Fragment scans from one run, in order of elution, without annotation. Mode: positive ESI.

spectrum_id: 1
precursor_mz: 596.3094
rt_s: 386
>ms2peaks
105.035 : 9999
149.058 : 4166
195.110 : 3612
262.128 : 3612
265.173 : 3612
331.165 : 5970
337.117 : 3612
341.097 : 3889
509.277 : 4306
523.275 : 4306
//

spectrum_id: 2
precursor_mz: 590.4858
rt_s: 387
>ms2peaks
133.085 : 2627
175.096 : 1456
177.108 : 1962
221.144 : 1772
255.156 : 1456
291.231 : 2721
447.259 : 2437
573.400 : 9999
574.401 : 6265
575.405 : 1710
//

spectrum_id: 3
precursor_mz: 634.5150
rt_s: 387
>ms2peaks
121.065 : 5000
133.083 : 4497
291.235 : 3198
294.223 : 2998
337.105 : 7299
365.138 : 6098
491.282 : 2898
617.427 : 9999
618.423 : 7695
619.448 : 2898
//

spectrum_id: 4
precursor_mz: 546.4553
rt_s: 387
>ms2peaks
133.086 : 1617
177.112 : 2289
221.137 : 1020
335.257 : 1791
337.105 : 2934
338.106 : 1294
403.234 : 2289
404.232 : 1716
529.371 : 9999
530.378 : 2612
//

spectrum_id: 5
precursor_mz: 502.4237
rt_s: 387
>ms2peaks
121.065 : 1133
165.095 : 1601
247.206 : 1133
248.215 : 1250
271.146 : 1445
291.239 : 3476
359.208 : 4023
360.209 : 1211
485.348 : 9999
486.348 : 2890
//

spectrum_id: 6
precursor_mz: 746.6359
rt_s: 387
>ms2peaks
125.097 : 5952
133.083 : 6666
221.135 : 5952
227.967 : 5476
239.101 : 6190
271.923 : 5476
339.985 : 5714
358.204 : 5476
365.130 : 9523
744.542 : 9999
//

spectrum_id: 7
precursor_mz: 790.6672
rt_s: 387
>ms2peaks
133.084 : 4165
144.096 : 4332
271.277 : 4501
365.133 : 4332
581.303 : 4501
612.239 : 4332
626.478 : 4332
708.978 : 4501
771.542 : 4332
788.570 : 9999
//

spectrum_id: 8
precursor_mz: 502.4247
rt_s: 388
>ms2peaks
121.065 : 3193
133.086 : 1459
165.091 : 1111
177.110 : 2291
209.116 : 1389
291.236 : 3091
359.204 : 8334
360.211 : 2257
485.343 : 9999
486.348 : 6840
//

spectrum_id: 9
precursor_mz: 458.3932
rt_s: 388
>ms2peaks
121.064 : 1158
133.088 : 1892
284.065 : 904
291.229 : 1610
315.181 : 9999
316.183 : 2485
363.315 : 1808
441.322 : 8983
442.327 : 2656
443.323 : 932
//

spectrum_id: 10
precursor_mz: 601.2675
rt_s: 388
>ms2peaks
199.128 : 2332
261.113 : 3750
276.162 : 2500
279.200 : 2332
282.178 : 2332
365.137 : 9999
501.315 : 2833
593.917 : 4749
594.424 : 3917
599.411 : 3750
//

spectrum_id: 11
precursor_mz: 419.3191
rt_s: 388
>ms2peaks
105.035 : 4443
106.036 : 1943
163.075 : 9999
164.079 : 1746
165.075 : 991
205.031 : 913
222.119 : 1071
223.133 : 991
265.924 : 991
329.177 : 952
//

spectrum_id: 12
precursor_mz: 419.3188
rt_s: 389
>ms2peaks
105.032 : 7025
113.051 : 1709
119.087 : 2026
151.049 : 1456
163.074 : 9999
239.147 : 1963
272.156 : 1583
273.150 : 1456
386.196 : 1646
395.341 : 1519
//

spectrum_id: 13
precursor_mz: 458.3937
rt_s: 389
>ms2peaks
105.037 : 831
133.088 : 1278
155.100 : 1885
177.113 : 1406
206.814 : 1086
233.193 : 926
315.180 : 9999
316.187 : 1310
367.212 : 1054
441.318 : 5624
//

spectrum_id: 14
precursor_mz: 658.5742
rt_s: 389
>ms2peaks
133.091 : 5353
254.143 : 3802
365.135 : 9999
371.204 : 4366
396.869 : 4085
638.052 : 3802
640.458 : 5353
641.485 : 9860
642.491 : 4788
656.498 : 8448
//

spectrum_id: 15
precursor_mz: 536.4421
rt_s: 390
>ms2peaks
262.112 : 4150
377.215 : 3511
402.792 : 3085
436.771 : 4468
505.870 : 3406
527.878 : 9999
528.373 : 9363
530.352 : 4150
530.867 : 4150
534.343 : 4894
//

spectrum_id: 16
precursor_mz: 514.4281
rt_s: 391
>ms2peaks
102.069 : 2973
414.767 : 2701
505.866 : 9999
506.367 : 5946
506.865 : 4163
508.342 : 3947
508.839 : 3243
511.351 : 1999
512.334 : 2432
512.819 : 2973
//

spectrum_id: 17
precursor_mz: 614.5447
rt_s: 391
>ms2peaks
133.089 : 5429
155.102 : 3144
177.111 : 3716
337.102 : 9999
338.112 : 4000
415.251 : 3811
595.429 : 4859
597.455 : 9809
598.458 : 3429
612.469 : 7431
//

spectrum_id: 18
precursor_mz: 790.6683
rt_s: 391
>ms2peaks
133.081 : 2772
159.137 : 1751
203.037 : 2262
309.204 : 2044
321.179 : 1751
591.352 : 2044
643.235 : 1825
773.559 : 9999
774.559 : 2920
788.577 : 3211
//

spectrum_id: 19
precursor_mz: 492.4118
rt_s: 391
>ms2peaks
392.743 : 1917
483.850 : 9999
484.351 : 5910
484.851 : 2076
485.352 : 1630
486.324 : 3577
486.831 : 3226
487.325 : 2076
490.311 : 3353
490.803 : 1885
//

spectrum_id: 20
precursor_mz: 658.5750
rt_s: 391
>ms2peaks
133.084 : 3165
271.267 : 3021
298.749 : 2013
327.202 : 2589
365.135 : 2374
429.277 : 2302
639.465 : 2878
641.486 : 9999
642.494 : 2302
656.499 : 4243
//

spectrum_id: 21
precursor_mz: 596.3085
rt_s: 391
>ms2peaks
105.034 : 6000
106.037 : 1345
149.060 : 5600
163.075 : 9999
193.084 : 2944
221.119 : 1582
341.101 : 3454
342.105 : 1455
369.130 : 1527
399.140 : 1490
//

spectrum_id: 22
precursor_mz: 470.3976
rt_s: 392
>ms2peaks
133.086 : 1745
373.216 : 2307
461.835 : 9999
462.336 : 4497
463.344 : 1804
464.312 : 4260
464.814 : 3608
465.320 : 2602
468.298 : 5117
468.802 : 1893
//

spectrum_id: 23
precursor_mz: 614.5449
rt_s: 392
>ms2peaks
133.087 : 1658
177.112 : 1658
221.135 : 3998
315.291 : 1787
337.106 : 2893
415.259 : 1701
509.400 : 2211
597.455 : 9999
598.459 : 2382
612.469 : 2084
//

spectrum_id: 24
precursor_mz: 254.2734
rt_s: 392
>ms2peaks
97.104 : 3738
100.073 : 4486
125.096 : 4020
135.116 : 9160
137.128 : 3832
149.134 : 4394
163.075 : 5421
219.209 : 7852
220.211 : 4862
237.221 : 9999
//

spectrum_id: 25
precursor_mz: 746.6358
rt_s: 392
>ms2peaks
125.099 : 3186
133.087 : 3406
205.159 : 2968
211.122 : 2858
483.370 : 4836
484.383 : 2968
715.808 : 2968
729.529 : 9999
730.548 : 3076
743.470 : 3406
//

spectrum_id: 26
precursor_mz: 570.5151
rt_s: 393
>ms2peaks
133.086 : 2986
177.112 : 2805
265.160 : 2715
327.201 : 1991
371.229 : 3257
379.210 : 1810
551.412 : 3393
553.433 : 9999
554.432 : 5473
568.442 : 2624
//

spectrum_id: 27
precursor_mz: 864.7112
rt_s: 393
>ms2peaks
271.156 : 4475
295.223 : 3730
345.935 : 3580
397.243 : 3580
555.936 : 3580
603.123 : 4328
711.427 : 4178
847.597 : 6265
848.595 : 4328
861.625 : 9999
//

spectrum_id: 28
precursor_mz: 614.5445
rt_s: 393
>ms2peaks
133.084 : 2856
177.111 : 3173
315.286 : 2539
372.228 : 2380
415.254 : 4362
455.362 : 3094
597.458 : 9999
598.463 : 5156
612.463 : 4522
612.862 : 3253
//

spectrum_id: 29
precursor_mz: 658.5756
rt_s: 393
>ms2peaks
133.087 : 2638
177.114 : 3615
265.167 : 1660
271.268 : 1531
309.195 : 1791
353.215 : 1596
459.279 : 2116
641.483 : 9999
642.481 : 3615
643.481 : 1694
//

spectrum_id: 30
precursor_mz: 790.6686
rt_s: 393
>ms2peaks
117.090 : 1450
133.086 : 1866
134.097 : 1917
175.101 : 1295
353.219 : 1761
371.219 : 1399
560.761 : 1606
590.277 : 1399
773.558 : 9999
774.561 : 1710
//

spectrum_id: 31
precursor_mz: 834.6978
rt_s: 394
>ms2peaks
133.086 : 3749
192.150 : 3000
243.152 : 3125
246.989 : 3125
466.254 : 3125
666.290 : 3498
741.146 : 3125
817.586 : 9498
818.588 : 9999
832.610 : 3376
//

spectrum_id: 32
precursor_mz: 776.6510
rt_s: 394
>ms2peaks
161.114 : 2671
177.115 : 3282
205.141 : 2824
221.135 : 2824
265.165 : 4885
271.265 : 2824
397.241 : 2824
759.552 : 9999
760.560 : 5648
773.559 : 6946
//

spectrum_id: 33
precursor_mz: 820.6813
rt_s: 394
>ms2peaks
109.064 : 3789
163.086 : 4243
227.127 : 3789
301.271 : 5150
337.100 : 5000
483.103 : 3939
617.297 : 3939
803.577 : 9999
817.582 : 8029
818.593 : 6818
//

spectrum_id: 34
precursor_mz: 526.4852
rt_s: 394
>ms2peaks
133.088 : 3146
221.134 : 2749
327.202 : 5217
328.206 : 2231
505.300 : 1673
507.395 : 2270
509.403 : 9999
510.401 : 1833
511.420 : 1753
524.408 : 2350
//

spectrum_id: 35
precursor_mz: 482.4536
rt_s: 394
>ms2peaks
133.086 : 4670
177.113 : 2763
178.118 : 1644
271.265 : 2269
283.176 : 6811
284.177 : 1710
461.280 : 2171
463.367 : 2073
465.380 : 9999
466.383 : 3586
//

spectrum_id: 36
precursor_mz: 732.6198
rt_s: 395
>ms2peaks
133.084 : 7128
177.113 : 3400
257.250 : 3664
301.273 : 3664
315.284 : 3664
353.221 : 3732
715.517 : 9999
716.533 : 5864
729.533 : 6728
730.536 : 7799
//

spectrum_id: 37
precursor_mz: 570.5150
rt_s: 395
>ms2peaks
133.085 : 1833
177.111 : 3310
261.114 : 1476
265.162 : 1096
271.265 : 1310
315.287 : 1239
371.229 : 3642
553.430 : 9999
554.436 : 4024
555.433 : 1334
//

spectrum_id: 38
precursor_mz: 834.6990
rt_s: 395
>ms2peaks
221.140 : 3372
309.189 : 2810
444.285 : 2922
499.309 : 3257
553.267 : 2922
635.390 : 3145
657.681 : 3034
817.588 : 9999
818.599 : 6515
832.588 : 3257
//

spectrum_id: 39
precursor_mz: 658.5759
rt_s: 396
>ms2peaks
133.083 : 1769
177.112 : 1905
265.165 : 1202
309.189 : 998
315.294 : 1293
377.330 : 952
459.279 : 952
641.482 : 9999
642.487 : 5626
643.479 : 1769
//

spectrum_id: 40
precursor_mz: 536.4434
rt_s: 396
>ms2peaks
133.086 : 2184
177.111 : 1392
436.768 : 1329
439.255 : 1265
527.876 : 9999
528.380 : 3764
528.874 : 2500
530.351 : 4968
530.856 : 2911
531.363 : 1171
//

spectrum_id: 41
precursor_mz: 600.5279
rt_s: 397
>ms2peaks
133.086 : 3382
177.114 : 1353
257.246 : 1618
265.167 : 912
301.273 : 1294
365.136 : 1413
583.439 : 9999
584.445 : 3103
593.905 : 1176
598.456 : 941
//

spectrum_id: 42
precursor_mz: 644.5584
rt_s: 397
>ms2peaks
133.083 : 2843
177.110 : 4044
257.245 : 2977
315.286 : 2710
459.281 : 3867
561.396 : 3288
627.464 : 9999
628.470 : 3688
641.470 : 5155
642.489 : 2843
//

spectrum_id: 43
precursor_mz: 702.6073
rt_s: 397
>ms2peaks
163.076 : 1033
177.112 : 3297
221.136 : 2514
315.292 : 894
337.105 : 949
365.134 : 3157
503.302 : 922
685.510 : 9999
686.507 : 4859
700.524 : 1955
//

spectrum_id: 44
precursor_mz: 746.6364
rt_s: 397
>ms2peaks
177.111 : 1465
183.212 : 2008
221.145 : 2051
265.164 : 1633
315.291 : 2847
365.130 : 2344
547.341 : 1590
729.534 : 9999
730.537 : 3347
731.550 : 1967
//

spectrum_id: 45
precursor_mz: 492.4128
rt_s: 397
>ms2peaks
133.086 : 1438
177.109 : 1126
392.748 : 1546
393.257 : 868
395.221 : 1262
483.851 : 9999
484.350 : 5292
484.848 : 2021
486.331 : 3298
486.827 : 1167
//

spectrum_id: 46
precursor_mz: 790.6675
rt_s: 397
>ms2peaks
111.121 : 1295
131.068 : 1243
133.085 : 3367
172.068 : 1243
177.110 : 1450
397.240 : 2849
475.044 : 1295
591.352 : 1295
773.566 : 9999
774.573 : 2279
//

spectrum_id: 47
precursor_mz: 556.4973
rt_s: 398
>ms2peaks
133.085 : 2033
177.112 : 2429
213.221 : 694
221.138 : 1202
257.248 : 1041
301.273 : 867
371.225 : 1550
450.276 : 1004
539.414 : 9999
540.417 : 3557
//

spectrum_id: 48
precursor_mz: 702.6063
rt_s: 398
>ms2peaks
133.088 : 2990
177.108 : 2386
221.136 : 2416
265.161 : 1419
315.283 : 1721
365.135 : 5376
605.424 : 4318
606.425 : 2023
685.510 : 9999
686.513 : 4985
//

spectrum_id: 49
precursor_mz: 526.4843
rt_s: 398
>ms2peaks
133.085 : 928
177.113 : 1684
221.139 : 562
283.178 : 451
315.285 : 496
327.200 : 3188
328.203 : 607
509.403 : 9999
510.406 : 2585
511.412 : 771
//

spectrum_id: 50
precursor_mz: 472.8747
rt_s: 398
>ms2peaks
373.211 : 2274
461.837 : 6702
462.340 : 5030
462.836 : 1966
464.314 : 9999
464.815 : 4009
465.315 : 1934
470.350 : 4534
470.852 : 3435
471.348 : 1641
//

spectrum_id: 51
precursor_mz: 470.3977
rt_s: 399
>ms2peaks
133.085 : 1722
370.735 : 2534
373.212 : 3085
451.362 : 6241
452.365 : 2204
461.838 : 9999
462.340 : 4850
464.318 : 6074
464.817 : 3319
468.388 : 9120
//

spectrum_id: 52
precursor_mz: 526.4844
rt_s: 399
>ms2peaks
133.085 : 1937
177.112 : 1343
221.139 : 1176
271.262 : 503
315.288 : 800
327.200 : 3559
328.205 : 547
509.404 : 9999
510.407 : 3717
511.406 : 884
//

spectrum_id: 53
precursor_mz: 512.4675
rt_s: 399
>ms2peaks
133.086 : 4123
177.110 : 1878
221.138 : 971
257.245 : 2373
301.273 : 1576
327.202 : 4616
414.761 : 939
495.390 : 9999
496.390 : 4172
509.401 : 908
//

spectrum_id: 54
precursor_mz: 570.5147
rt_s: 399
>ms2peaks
133.084 : 1480
177.112 : 1623
221.139 : 1299
265.164 : 909
271.262 : 844
327.202 : 883
371.226 : 4467
553.431 : 9999
554.430 : 4868
555.435 : 805
//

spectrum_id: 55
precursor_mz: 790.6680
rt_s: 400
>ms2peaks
133.086 : 2050
177.112 : 1861
183.209 : 1325
221.137 : 3155
315.287 : 2177
441.273 : 1420
695.498 : 1357
773.563 : 9999
774.562 : 3439
775.567 : 2082
//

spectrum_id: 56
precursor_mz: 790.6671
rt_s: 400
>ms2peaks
133.087 : 2484
177.111 : 2221
221.137 : 1878
265.168 : 1697
309.187 : 1373
315.290 : 1979
353.212 : 1212
693.476 : 2727
773.560 : 9999
774.566 : 2970
//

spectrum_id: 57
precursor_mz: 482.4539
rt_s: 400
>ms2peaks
133.086 : 2171
177.111 : 1481
221.138 : 888
271.261 : 910
283.176 : 5932
284.183 : 779
450.281 : 1195
465.378 : 9999
466.381 : 4001
467.382 : 855
//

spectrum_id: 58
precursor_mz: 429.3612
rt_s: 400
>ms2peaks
127.148 : 2331
133.087 : 9999
163.031 : 2392
166.092 : 3374
177.112 : 3987
188.102 : 5462
210.118 : 2392
232.128 : 3191
329.188 : 4235
420.793 : 2823
//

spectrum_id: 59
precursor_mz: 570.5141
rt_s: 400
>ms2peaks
133.085 : 1635
177.111 : 1400
183.210 : 733
221.137 : 1371
265.163 : 902
271.263 : 1043
371.228 : 3205
553.431 : 9999
554.435 : 2837
555.434 : 1184
//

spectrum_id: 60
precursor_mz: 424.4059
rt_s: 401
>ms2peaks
113.130 : 720
133.085 : 3635
151.096 : 1029
177.115 : 1098
221.138 : 737
239.149 : 4477
257.245 : 1355
301.273 : 926
407.336 : 9999
408.339 : 2846
//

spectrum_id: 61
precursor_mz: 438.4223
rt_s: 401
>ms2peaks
133.087 : 910
177.115 : 1677
183.214 : 866
221.138 : 844
239.149 : 7436
240.155 : 1195
340.211 : 493
421.353 : 9999
422.357 : 3310
423.354 : 746
//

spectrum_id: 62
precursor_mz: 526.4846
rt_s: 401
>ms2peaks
133.086 : 1932
177.111 : 1189
221.136 : 679
271.268 : 737
315.291 : 743
327.201 : 6044
328.204 : 828
509.405 : 9999
510.407 : 2573
511.408 : 679
//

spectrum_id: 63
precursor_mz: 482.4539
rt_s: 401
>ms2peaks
133.087 : 1435
177.111 : 1299
183.210 : 1219
221.136 : 698
271.263 : 649
283.175 : 5829
284.179 : 770
465.379 : 9999
466.381 : 3327
467.385 : 601
//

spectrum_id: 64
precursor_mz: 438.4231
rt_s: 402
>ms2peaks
133.085 : 1482
177.113 : 1312
183.215 : 583
195.121 : 486
239.148 : 8422
240.154 : 1653
271.262 : 498
315.286 : 632
421.353 : 9999
422.354 : 2600
//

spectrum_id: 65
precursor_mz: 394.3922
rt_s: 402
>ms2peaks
133.086 : 3852
151.094 : 649
164.110 : 606
177.114 : 1559
195.123 : 9999
196.125 : 952
325.188 : 671
377.327 : 8202
378.331 : 3181
379.332 : 779
//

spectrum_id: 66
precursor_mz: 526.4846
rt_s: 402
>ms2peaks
133.086 : 1399
177.113 : 1498
183.210 : 519
221.138 : 914
315.289 : 723
327.201 : 4321
328.203 : 519
509.406 : 9999
510.407 : 3191
511.408 : 612
//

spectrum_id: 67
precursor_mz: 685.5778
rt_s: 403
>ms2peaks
133.086 : 7822
175.096 : 3419
177.111 : 5181
221.139 : 7098
227.236 : 4145
265.163 : 2279
271.262 : 2435
309.194 : 3936
397.240 : 2797
503.308 : 9999
//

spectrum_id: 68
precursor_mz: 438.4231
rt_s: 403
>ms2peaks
133.085 : 2519
155.102 : 646
177.113 : 1306
195.123 : 699
221.142 : 923
239.149 : 9999
240.151 : 1081
421.354 : 9232
422.355 : 2414
423.359 : 1135
//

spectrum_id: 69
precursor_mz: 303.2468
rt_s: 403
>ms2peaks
89.023 : 529
135.030 : 517
145.086 : 9999
146.089 : 1575
173.082 : 705
201.149 : 1833
202.148 : 752
//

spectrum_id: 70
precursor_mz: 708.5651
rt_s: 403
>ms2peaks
131.034 : 1521
325.204 : 1613
365.137 : 9999
366.141 : 4102
422.172 : 1566
423.183 : 1566
592.889 : 1244
687.509 : 1475
704.541 : 5393
705.547 : 5254
//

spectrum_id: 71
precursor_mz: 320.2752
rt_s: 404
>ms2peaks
89.023 : 403
145.087 : 9999
146.090 : 706
201.149 : 4533
202.151 : 854
219.159 : 572
229.140 : 484
318.204 : 1002
318.707 : 646
//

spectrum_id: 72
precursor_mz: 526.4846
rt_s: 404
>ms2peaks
133.085 : 1708
177.112 : 1206
221.141 : 810
271.264 : 635
315.290 : 705
327.202 : 6274
328.203 : 857
509.404 : 9999
510.407 : 3217
511.412 : 851
//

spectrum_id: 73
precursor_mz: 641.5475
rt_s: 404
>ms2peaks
133.086 : 1926
177.111 : 1971
183.211 : 969
221.137 : 1191
315.290 : 1191
325.199 : 8305
326.201 : 2829
337.105 : 9999
338.108 : 1659
459.278 : 2439
//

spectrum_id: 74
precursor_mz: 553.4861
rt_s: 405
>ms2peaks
133.086 : 8084
177.112 : 8014
183.213 : 2543
221.138 : 5053
271.265 : 3344
272.267 : 1847
283.177 : 1881
315.287 : 2996
371.227 : 9999
372.229 : 4250
//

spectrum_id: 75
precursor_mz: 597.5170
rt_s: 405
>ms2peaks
127.149 : 1633
133.085 : 8941
177.113 : 9878
183.211 : 3471
221.138 : 2735
265.164 : 3225
315.289 : 3878
316.293 : 1714
415.255 : 9999
416.249 : 2409
//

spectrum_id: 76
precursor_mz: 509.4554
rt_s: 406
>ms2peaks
127.149 : 1155
133.086 : 9306
177.110 : 4753
183.212 : 2344
221.138 : 3977
239.147 : 1172
271.267 : 2210
315.292 : 1997
327.201 : 9999
328.204 : 1452
//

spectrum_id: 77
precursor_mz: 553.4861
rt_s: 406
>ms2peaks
133.086 : 9999
177.111 : 7367
183.210 : 2224
221.137 : 2971
265.160 : 1493
283.178 : 1526
315.290 : 1883
327.200 : 1817
371.228 : 9057
372.230 : 1363
//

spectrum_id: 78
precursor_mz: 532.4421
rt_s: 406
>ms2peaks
120.076 : 5320
127.041 : 5320
133.051 : 5320
242.055 : 5320
265.175 : 9999
330.210 : 5743
360.235 : 6807
373.183 : 5529
465.370 : 5529
529.441 : 7443
//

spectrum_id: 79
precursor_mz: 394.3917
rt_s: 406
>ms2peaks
133.085 : 1899
151.097 : 533
177.111 : 888
183.210 : 432
195.123 : 9999
196.127 : 1428
377.325 : 6557
378.327 : 1081
//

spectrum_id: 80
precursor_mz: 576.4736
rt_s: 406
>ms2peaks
173.136 : 4092
186.078 : 3940
245.106 : 4544
261.114 : 9088
337.100 : 9695
365.133 : 9999
366.133 : 4848
556.450 : 6666
573.459 : 6211
574.461 : 5303
//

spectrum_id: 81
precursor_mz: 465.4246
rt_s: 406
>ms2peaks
133.086 : 6430
177.111 : 5190
183.210 : 1400
195.124 : 953
227.236 : 1095
271.267 : 1420
283.174 : 9999
284.179 : 1116
315.292 : 1095
421.351 : 892
//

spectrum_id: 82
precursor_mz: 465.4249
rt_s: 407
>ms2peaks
133.086 : 4235
177.112 : 3156
183.211 : 1196
195.123 : 1999
239.148 : 1294
271.260 : 1059
283.175 : 9999
284.181 : 1471
315.289 : 843
422.359 : 666
//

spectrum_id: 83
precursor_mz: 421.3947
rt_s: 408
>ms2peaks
127.148 : 947
133.085 : 5048
134.088 : 1096
151.097 : 665
177.111 : 1910
195.122 : 1262
239.149 : 9999
240.150 : 2076
271.258 : 1063
272.259 : 581
//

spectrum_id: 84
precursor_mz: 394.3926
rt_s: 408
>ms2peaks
133.086 : 1971
151.096 : 446
177.112 : 1031
195.123 : 9999
196.126 : 1139
377.327 : 8080
378.330 : 1816
379.333 : 578
//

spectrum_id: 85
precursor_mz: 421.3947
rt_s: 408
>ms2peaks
133.086 : 5571
151.094 : 1016
177.111 : 1605
183.211 : 1240
195.123 : 955
207.997 : 589
239.149 : 9999
240.153 : 1788
315.287 : 793
378.336 : 671
//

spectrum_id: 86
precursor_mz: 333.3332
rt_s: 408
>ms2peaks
105.034 : 3093
106.039 : 1125
149.060 : 9999
150.060 : 1063
151.096 : 6689
152.101 : 2063
179.000 : 1468
183.214 : 937
205.208 : 937
231.033 : 875
//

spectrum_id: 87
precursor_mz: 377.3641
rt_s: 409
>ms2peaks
125.059 : 665
133.085 : 4704
134.087 : 837
151.096 : 1970
177.112 : 1256
195.123 : 9999
196.127 : 1478
217.159 : 640
233.089 : 616
375.303 : 640
//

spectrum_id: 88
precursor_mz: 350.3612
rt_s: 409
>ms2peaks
127.148 : 815
133.087 : 1417
151.097 : 9999
152.102 : 548
183.209 : 762
333.298 : 3715
334.304 : 428
//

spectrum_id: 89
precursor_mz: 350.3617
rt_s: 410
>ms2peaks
133.085 : 1498
151.097 : 9999
152.100 : 670
183.214 : 936
333.299 : 2817
334.307 : 857
//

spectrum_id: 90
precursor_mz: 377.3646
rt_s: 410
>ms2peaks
121.098 : 757
127.153 : 838
133.085 : 2649
134.091 : 702
141.164 : 1108
151.098 : 1135
174.077 : 757
177.112 : 1594
183.212 : 946
195.124 : 9999
//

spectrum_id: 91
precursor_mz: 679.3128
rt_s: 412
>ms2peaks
337.104 : 3149
338.108 : 901
365.136 : 9999
366.138 : 1990
367.142 : 624
//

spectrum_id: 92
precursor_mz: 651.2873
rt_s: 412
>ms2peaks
261.115 : 598
337.106 : 9999
338.109 : 2536
339.112 : 533
353.255 : 404
365.140 : 1179
582.762 : 404
631.410 : 517
638.962 : 452
//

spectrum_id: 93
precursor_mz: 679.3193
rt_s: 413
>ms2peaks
337.105 : 6713
338.107 : 1649
365.136 : 9999
366.138 : 3110
367.141 : 742
677.429 : 400
//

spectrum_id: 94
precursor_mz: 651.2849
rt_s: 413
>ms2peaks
193.160 : 429
197.076 : 412
203.108 : 463
337.106 : 9999
338.107 : 2281
339.107 : 1029
365.133 : 720
649.422 : 429
//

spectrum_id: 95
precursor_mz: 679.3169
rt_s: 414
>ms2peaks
337.105 : 4509
338.107 : 1054
365.138 : 9999
366.139 : 1985
367.139 : 625
677.484 : 686
//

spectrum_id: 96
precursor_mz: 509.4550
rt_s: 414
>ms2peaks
133.086 : 9999
177.113 : 4338
183.209 : 2119
195.128 : 1324
221.139 : 1920
315.289 : 1953
327.203 : 9037
356.660 : 927
465.381 : 1159
491.386 : 1192
//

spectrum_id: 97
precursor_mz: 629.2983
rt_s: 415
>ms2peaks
141.109 : 6561
144.098 : 9999
149.064 : 7814
280.234 : 6561
288.249 : 6877
298.200 : 9062
337.106 : 9062
354.983 : 6561
421.254 : 7814
619.700 : 7498
//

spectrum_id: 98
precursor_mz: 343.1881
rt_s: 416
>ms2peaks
105.033 : 3559
106.037 : 1087
163.075 : 9999
164.079 : 2147
253.927 : 625
283.004 : 598
301.218 : 652
310.197 : 598
340.726 : 625
341.174 : 625
//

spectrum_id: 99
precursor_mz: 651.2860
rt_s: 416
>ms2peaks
146.093 : 509
321.229 : 490
337.105 : 9999
337.395 : 490
338.108 : 3642
339.113 : 849
359.240 : 472
365.135 : 2490
366.140 : 1113
648.441 : 660
//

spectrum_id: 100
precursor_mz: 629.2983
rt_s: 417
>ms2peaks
221.114 : 5317
255.236 : 7022
311.254 : 5530
325.200 : 5317
337.102 : 5742
360.247 : 6593
365.137 : 9999
401.269 : 5104
422.336 : 5104
611.479 : 7447
//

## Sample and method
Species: Homo sapiens
Mass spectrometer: maXis
Preparation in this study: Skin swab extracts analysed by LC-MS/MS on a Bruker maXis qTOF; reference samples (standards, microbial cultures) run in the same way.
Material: skin swab
Data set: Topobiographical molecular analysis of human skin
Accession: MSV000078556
